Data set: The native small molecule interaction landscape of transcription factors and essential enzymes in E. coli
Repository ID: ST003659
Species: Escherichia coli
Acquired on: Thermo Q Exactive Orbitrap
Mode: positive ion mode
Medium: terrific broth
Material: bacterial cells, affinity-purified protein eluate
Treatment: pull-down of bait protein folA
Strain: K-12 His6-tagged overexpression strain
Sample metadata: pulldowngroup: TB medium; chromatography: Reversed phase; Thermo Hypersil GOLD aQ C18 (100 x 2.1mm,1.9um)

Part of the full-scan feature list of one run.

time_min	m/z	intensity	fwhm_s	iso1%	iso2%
5.54	383.329	1.0e5	11	-	-
5.56	152.070	5.9e4	28	-	-
5.56	709.184	5.2e4	13	-	-
5.59	202.216	5.5e4	10	-	-
5.61	118.087	2.1e5	21	-	-
5.61	279.263	1.6e5	14	-	-
5.61	235.331	1.1e5	9	-	-
5.63	235.143	1.6e5	65	-	-
5.63	241.231	5.5e4	13	-	-
5.67	317.210	6.0e4	54	-	-
5.67	181.100	4.5e4	24	-	-
5.69	208.938	6.5e4	30	-	-
5.69	118.092	4.7e4	15	-	-
5.71	180.101	5.2e4	8	-	-
5.71	294.178	4.7e4	6	-	-
5.75	186.110	2.3e5	37	-	-
5.75	286.061	2.1e5	32	-	-
5.77	146.153	9.3e4	15	-	-
5.77	197.164	6.8e4	6	-	-
5.77	459.110	6.8e4	44	-	-
5.80	469.147	1.1e5	25	-	-
5.80	341.995	9.2e4	25	-	-
5.80	181.130	7.3e4	28	-	-
5.80	525.083	6.9e4	9	-	-
5.82	326.053	5.7e4	28	-	-
5.82	144.927	4.8e4	6	-	-
5.84	265.133	1.5e5	101	-	-
5.86	298.215	1.0e5	35	-	-
5.88	246.068	2.4e5	38	-	-
5.88	480.298	1.1e5	29	-	-
5.88	156.990	5.2e4	9	-	-
5.90	168.945	8.0e4	29	-	-
5.92	156.078	6.0e4	25	-	-
5.96	203.243	1.4e5	9	-	-
5.96	255.219	5.6e4	29	-	-
6.01	204.247	4.8e4	10	-	-
6.03	202.216	6.1e4	29	-	-
6.03	294.178	6.0e4	16	-	-
6.03	144.927	4.6e4	8	-	-
6.05	118.087	2.4e5	16	-	-
